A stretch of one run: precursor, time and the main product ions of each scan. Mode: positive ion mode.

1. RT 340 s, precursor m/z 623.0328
peak_mz:
331.9544,351.9577,353.9551,393.9673,395.9659,413.9807,415.9714,455.9859,475.9908,477.9898,540.0045,541.0001,558.0192,623.0334
height:
8,9,7,27,5,13,13,17,26,31,100,10,32,96

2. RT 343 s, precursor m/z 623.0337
peak_mz:
269.9328,331.9511,351.9594,393.9695,413.9738,415.9442,415.9735,455.9894,475.9905,477.9901,540.0048,541.0138,558.0125,623.0330
height:
7,8,7,32,15,7,11,17,23,35,100,12,31,97

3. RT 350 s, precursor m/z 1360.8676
peak_mz:
313.2724,436.2803,437.2826,454.2903,455.2941,456.2966,907.5771,908.5813,909.5834
height:
4,6,1,100,24,4,16,8,2

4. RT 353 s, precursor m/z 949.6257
peak_mz:
104.1087,184.0737,185.0776,258.1106,478.3266,479.3306,496.3372,497.3406,498.3434
height:
10,28,2,1,6,2,100,25,4

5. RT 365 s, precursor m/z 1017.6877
peak_mz:
104.1077,184.0737,459.2477,465.2992,478.3273,485.2595,496.3358,497.3387,498.3395,518.3201,519.3236,522.3541,523.3473,1017.6992
height:
32,59,9,5,6,5,90,32,5,29,9,100,20,9

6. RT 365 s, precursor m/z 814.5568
peak_mz:
104.1086,105.1114,146.9818,184.0733,313.2722,314.2668,327.2871,459.2466,460.2482,461.2536,485.2434,518.3196,519.3227,520.3226
height:
28,2,5,1,3,1,1,81,20,3,1,100,28,4

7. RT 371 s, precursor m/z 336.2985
peak_mz:
107.0841,108.0928,115.0626,124.0537,126.0671,128.0839,139.0722,152.0727,266.2593,266.2860,267.2867,309.3115,319.1991,336.2951
height:
2,3,3,4,15,2,9,3,3,7,3,2,3,100

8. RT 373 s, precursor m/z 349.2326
peak_mz:
114.1028,126.0387,148.1132,149.1030,157.1120,173.1336,184.0692,224.9873,243.2114,319.3106,346.2972,346.3297,347.3250,349.2335
height:
8,5,5,6,7,5,8,6,8,6,8,8,10,100

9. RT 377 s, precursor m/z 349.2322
peak_mz:
95.0754,121.1077,156.1096,182.1606,184.0691,199.1468,209.0979,209.1157,264.2668,308.2507,346.3193,347.3072,347.3372,349.2336
height:
8,8,6,6,22,7,9,11,17,7,12,10,9,100

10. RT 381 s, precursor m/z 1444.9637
peak_mz:
341.3036,464.3110,465.3123,482.3215,483.3251,484.3282,963.6400,964.6446,965.6479
height:
3,6,1,100,25,5,16,9,3

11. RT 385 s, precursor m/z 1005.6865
peak_mz:
104.1085,184.0733,185.0769,506.3572,507.3638,524.3677,525.3715,526.3762
height:
10,24,2,5,2,100,28,5

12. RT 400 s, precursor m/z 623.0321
peak_mz:
283.0179,331.9555,341.3057,351.9528,393.9713,413.9771,415.9713,455.9863,475.9948,477.9879,540.0094,541.0101,558.0065,623.0332
height:
9,13,10,8,30,16,15,15,15,37,100,16,20,84

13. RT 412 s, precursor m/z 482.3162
peak_mz:
104.1116,126.0221,133.0856,161.1227,163.1479,177.1031,184.0771,189.1621,299.0601,310.3079,341.3039,342.3088,464.2850,480.3709
height:
11,13,10,8,9,8,11,11,14,20,100,22,9,28

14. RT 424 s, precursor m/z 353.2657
peak_mz:
96.0858,98.9862,105.0732,124.9977,149.1315,184.0737,185.0344,185.0773,220.1722,256.2459,264.2667,265.2711,331.2056,353.2637
height:
3,2,2,9,2,100,2,10,2,3,64,11,2,3

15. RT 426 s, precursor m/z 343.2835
peak_mz:
104.1108,123.0813,124.9967,147.1173,184.0741,185.0848,215.1845,240.2698,256.2632,264.2654,265.2675,280.2953,327.0802,341.3124
height:
9,8,8,8,100,7,7,10,10,75,30,8,9,26

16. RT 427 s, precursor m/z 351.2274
peak_mz:
96.0805,125.0001,137.0279,171.2233,184.0291,184.0755,185.0621,185.0810,256.2669,264.2113,264.2697,265.2731,320.2750,331.2070
height:
3,16,3,3,4,100,4,7,4,3,40,12,3,4

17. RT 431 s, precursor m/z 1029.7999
peak_mz:
146.9831,542.4915,543.4952,570.5228,666.4836,667.4864,668.4949,694.5193,725.5571,726.5594,727.5659,728.5708,753.5897,754.5873
height:
4,26,10,2,65,24,8,4,100,44,14,2,9,2

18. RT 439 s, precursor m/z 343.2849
peak_mz:
114.9965,117.0734,125.0024,133.1032,147.1158,149.0958,184.0744,185.0774,257.1856,264.2720,275.1962,283.1837,337.2015,341.3022
height:
11,13,10,10,10,10,100,26,9,47,22,9,12,15

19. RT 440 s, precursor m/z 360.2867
peak_mz:
128.0687,139.0593,170.0172,178.9781,184.0739,215.1852,263.0814,265.2839,311.1553,337.1777,337.2036,338.1917,358.2695,360.2837
height:
5,5,5,9,18,6,5,5,5,9,9,7,5,100

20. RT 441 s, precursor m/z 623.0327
peak_mz:
331.9439,343.1964,351.9586,393.9707,413.9740,415.9755,455.9877,475.9977,477.9886,478.9799,540.0077,541.0147,558.0177,623.0285
height:
11,8,9,25,17,13,20,22,29,8,100,11,39,82

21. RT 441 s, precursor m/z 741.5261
peak_mz:
184.0400,184.0710,325.2191,341.3079,349.2361,350.1976,350.2363,360.2967,370.1784,462.2682,542.4807,556.4658,739.5129,741.5243
height:
3,10,3,4,43,3,10,4,3,3,4,5,6,100

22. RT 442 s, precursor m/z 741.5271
peak_mz:
184.0755,277.2145,321.2689,325.2138,331.2213,349.2259,350.2016,350.2348,556.4135,559.4756,570.5204,666.4819,739.5460,741.5262
height:
11,3,3,3,3,22,4,8,3,4,3,3,3,100

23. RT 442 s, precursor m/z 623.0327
peak_mz:
289.9478,329.9581,331.9572,343.1959,393.9719,413.9782,415.9657,455.9836,475.9941,477.9905,540.0063,541.0132,558.0199,623.0331
height:
14,9,14,10,38,21,14,24,29,48,97,14,31,100

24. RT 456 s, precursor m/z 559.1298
peak_mz:
223.0645,224.0623,225.0464,226.0443,227.0406,285.0096,287.0054,299.0628,300.0611,301.0599,302.0593,356.0694,357.0649,559.1293
height:
17,11,25,10,20,11,12,14,12,21,7,8,15,100

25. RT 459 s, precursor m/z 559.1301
peak_mz:
223.0612,225.0448,227.0428,285.0118,286.0017,287.0076,288.0114,299.0624,300.0594,301.0610,302.0561,357.0673,358.0668,559.1320
height:
21,36,16,14,11,20,10,11,13,26,11,22,13,100

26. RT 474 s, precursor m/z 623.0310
peak_mz:
291.9397,331.9512,351.9612,393.9663,413.9770,415.9714,455.9888,475.9950,477.9896,478.9749,540.0066,541.0122,558.0153,623.0341
height:
9,12,9,25,14,14,22,15,39,9,97,15,26,100

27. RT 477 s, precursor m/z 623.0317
peak_mz:
289.9427,331.9481,351.9588,373.9541,393.9695,413.9727,415.9727,455.9885,475.9930,477.9885,540.0065,541.0037,558.0173,623.0332
height:
10,12,12,7,26,21,13,23,23,40,100,12,34,78

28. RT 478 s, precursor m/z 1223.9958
peak_mz:
423.3208,424.3251,425.3291,441.3320,442.3351,443.3395,464.3468,465.3502,823.6570,824.6631,825.6652
height:
100,30,4,31,9,1,3,1,7,5,1

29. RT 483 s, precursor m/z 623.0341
peak_mz:
289.9417,331.9497,351.9633,393.9724,413.9767,415.9664,455.9402,455.9840,475.9966,477.9907,540.0106,541.0009,558.0166,623.0335
height:
9,14,7,21,12,14,7,22,24,32,100,9,34,92

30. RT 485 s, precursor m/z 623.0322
peak_mz:
287.9488,289.9402,331.9529,355.0661,393.9667,413.9719,415.9668,455.9881,475.9875,477.9888,540.0054,541.0032,558.0196,623.0306
height:
10,12,15,10,23,18,16,24,27,52,100,15,32,94

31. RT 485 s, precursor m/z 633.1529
peak_mz:
223.0644,225.0507,227.0415,287.0063,299.0609,300.0607,301.0580,355.0677,356.0684,357.0689,358.0619,359.0269,361.0246,633.1495
height:
9,9,4,6,8,6,8,7,9,15,6,4,6,100

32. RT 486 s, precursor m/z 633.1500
peak_mz:
223.0621,224.0654,225.0448,227.0388,285.0079,287.0073,299.0627,300.0629,301.0575,355.0675,356.0692,357.0657,358.0676,633.1493
height:
9,6,10,5,7,6,9,6,11,8,8,14,8,100

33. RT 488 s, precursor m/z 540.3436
peak_mz:
105.0361,117.0716,122.0594,184.0747,238.1200,239.1246,256.2631,260.1033,261.1060,264.2682,265.2733,282.2764,311.2931,540.3427
height:
1,4,1,1,41,9,1,50,7,3,1,1,2,100

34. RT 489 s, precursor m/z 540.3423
peak_mz:
105.0350,117.0699,122.0608,238.1218,239.1262,260.1032,261.1063,264.2633,265.2660,266.2749,282.2877,283.2734,303.2239,540.3409
height:
3,2,2,54,9,58,9,2,1,1,1,1,1,100

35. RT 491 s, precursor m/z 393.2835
peak_mz:
145.1021,148.9816,149.0235,150.0253,151.0228,157.0891,193.1033,317.2784,391.2255,391.2917,391.3268,393.2822
height:
5,10,100,14,6,5,6,6,6,7,5,14

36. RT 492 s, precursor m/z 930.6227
peak_mz:
184.0529,184.0704,205.0814,232.1092,260.0913,464.2950,520.2936,540.2155,540.3408,541.2578,541.3495,542.3591,544.2646,927.7692
height:
6,7,5,5,15,8,6,8,100,9,39,10,9,7

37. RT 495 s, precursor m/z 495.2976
peak_mz:
104.1092,110.1055,119.0862,125.0046,159.1101,184.0744,185.0788,198.1123,226.2552,268.2861,462.3135,479.4970,493.2039,495.2978
height:
23,3,3,5,3,100,8,3,4,4,3,3,3,40

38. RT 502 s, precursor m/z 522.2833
peak_mz:
104.1056,124.9999,148.0032,149.0104,150.0021,184.0737,185.0782,243.1567,254.2603,254.2836,258.1199,486.2549,487.2375,504.2661
height:
15,9,100,7,6,94,11,7,6,12,12,57,9,12

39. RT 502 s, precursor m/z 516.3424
peak_mz:
105.0354,117.0727,122.0612,184.0704,208.0603,238.0642,238.1200,239.1237,260.1049,261.1093,262.1118,513.4255,513.5118,516.3421
height:
8,10,6,6,3,8,77,18,56,15,4,4,7,100

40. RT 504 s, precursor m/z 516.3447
peak_mz:
105.0300,117.0686,122.0446,149.1294,159.1171,238.1208,239.1192,256.1255,260.1075,339.2747,464.2759,513.5180,514.5177,516.3474
height:
25,19,9,10,9,100,12,22,37,10,10,21,14,73

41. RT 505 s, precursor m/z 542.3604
peak_mz:
105.0340,117.0716,122.0589,238.1229,239.1247,256.2546,260.1063,261.1060,262.1135,284.2887,539.5328,540.3337,540.5389,542.3602
height:
5,4,1,47,7,1,62,10,1,1,2,2,2,100

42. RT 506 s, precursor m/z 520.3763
peak_mz:
105.0344,117.0711,118.0772,122.0616,134.0971,148.0045,184.0674,238.1217,239.1240,254.2869,256.1337,257.1368,486.2592,487.2707
height:
23,21,3,7,11,12,4,100,16,7,30,6,7,3

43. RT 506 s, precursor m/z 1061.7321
peak_mz:
238.1255,260.0459,260.1007,540.2974,540.3346,541.3441,542.0838,542.1721,542.3566,543.2670,543.3627,544.2944,544.3628,545.3703
height:
1,1,10,2,5,2,1,2,100,2,49,3,11,2

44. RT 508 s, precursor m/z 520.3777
peak_mz:
105.0330,117.0747,134.0949,148.0040,184.0735,238.1242,239.1119,240.1238,254.2790,256.1331,464.2807,486.2561,487.2515,504.2711
height:
25,17,10,100,47,91,20,14,19,58,10,85,21,18

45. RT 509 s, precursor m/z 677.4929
peak_mz:
149.1229,177.1212,184.0740,185.0740,217.0749,247.2428,308.2197,349.2371,352.2277,369.3556,544.2516,674.5053,675.4396,677.4935
height:
4,4,19,4,4,4,3,7,4,6,5,4,4,100

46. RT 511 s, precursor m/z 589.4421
peak_mz:
119.0787,123.0928,171.0294,171.0636,173.0499,191.1872,250.1518,264.2446,283.2643,335.1825,335.2253,336.2129,463.3047,589.4440
height:
3,3,3,5,3,3,3,3,3,3,8,4,6,100

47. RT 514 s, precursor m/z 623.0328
peak_mz:
289.9459,331.9549,351.9556,393.9715,413.9699,415.9785,455.9863,457.9838,475.9949,477.9854,540.0048,541.0078,558.0154,623.0357
height:
14,12,9,30,16,15,29,14,29,50,85,15,42,100

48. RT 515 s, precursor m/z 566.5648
peak_mz:
96.0891,147.1239,158.9550,178.0717,226.9516,229.0330,264.2675,282.2509,283.2682,300.2872,434.3157,488.5506,564.4038,566.5616
height:
3,3,3,3,3,3,10,3,3,3,3,3,3,100

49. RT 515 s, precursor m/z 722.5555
peak_mz:
125.0057,147.1278,184.0745,185.0761,186.0745,264.2616,274.0931,298.2614,542.4059,542.4844,543.4942,560.5004,666.4915,722.5555
height:
1,1,44,3,1,2,1,1,1,3,1,1,2,100

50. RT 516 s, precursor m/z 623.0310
peak_mz:
289.9453,331.9576,341.2047,351.9568,393.9724,413.9748,415.9711,455.9865,475.9890,477.9876,540.0065,558.0087,621.4443,623.0317
height:
11,14,28,12,25,19,13,18,27,37,100,23,12,87

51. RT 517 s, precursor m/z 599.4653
peak_mz:
229.1412,251.2562,283.2641,303.2321,311.2967,317.2036,319.1646,319.2189,320.2270,321.2220,340.3570,544.2391,544.2747,599.4628
height:
3,3,4,4,4,2,4,35,6,4,3,4,3,100

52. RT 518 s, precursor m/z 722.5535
peak_mz:
125.0003,136.0675,184.0725,185.0760,264.2593,309.1794,441.2922,538.5237,542.4323,542.4937,666.4877,719.4781,719.5429,722.5530
height:
1,2,56,9,1,1,1,1,1,3,3,1,1,100

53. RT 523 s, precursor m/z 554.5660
peak_mz:
131.0793,223.0804,250.2549,260.1098,261.2370,269.2932,304.0367,328.2930,460.4515,552.5486,554.5621
height:
3,3,4,4,3,3,3,3,3,8,100

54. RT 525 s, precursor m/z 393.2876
peak_mz:
169.0760,182.0810,183.0576,184.8823,185.0660,195.0930,196.0994,207.0894,208.0972,211.0827,212.0919,224.0793,375.2820,393.2880
height:
4,2,4,1,1,4,2,3,2,10,2,2,6,100

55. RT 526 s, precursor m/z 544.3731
peak_mz:
147.9525,158.9688,238.1246,240.2633,260.1127,261.1111,341.2673,487.2685,541.4858,541.5553,542.3617,542.4313,542.4868,542.5558
height:
14,12,47,13,25,13,14,15,12,100,20,14,13,49

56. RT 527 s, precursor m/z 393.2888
peak_mz:
156.0778,169.0715,182.0857,183.0991,193.0725,206.0795,207.0950,208.1082,211.0857,224.0571,224.0920,375.2730,391.3457,393.2877
height:
2,4,3,3,2,2,4,4,11,4,3,3,3,100

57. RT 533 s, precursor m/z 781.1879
peak_mz:
223.0634,225.0500,285.0098,299.0609,300.0581,301.0605,355.0690,356.0685,357.0669,359.0291,360.0285,361.0268,371.0987,781.1878
height:
4,3,3,7,4,4,7,6,7,5,3,4,2,100

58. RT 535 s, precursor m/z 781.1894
peak_mz:
223.0617,225.0482,285.0133,299.0621,300.0548,301.0574,355.0696,356.0710,357.0658,359.0276,360.0277,361.0253,373.0885,781.1886
height:
4,3,3,7,4,5,9,7,8,4,3,5,3,100

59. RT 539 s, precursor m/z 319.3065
peak_mz:
109.0742,121.0778,135.0564,146.0208,184.8928,304.2912,319.3080
height:
16,6,4,4,7,7,100

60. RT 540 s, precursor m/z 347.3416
peak_mz:
95.0958,109.0817,121.0770,135.0916,150.1138,151.1147,152.1351,165.1391,166.1425,178.1400,276.2546,291.2731,292.2802,347.3415
height:
3,5,3,6,7,3,6,15,6,3,7,14,3,100

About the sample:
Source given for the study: animalia
MS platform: maXis
Preparation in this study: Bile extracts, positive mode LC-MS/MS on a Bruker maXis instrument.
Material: bile
Method: positive mode LC-MS/MS, maXis
Dataset: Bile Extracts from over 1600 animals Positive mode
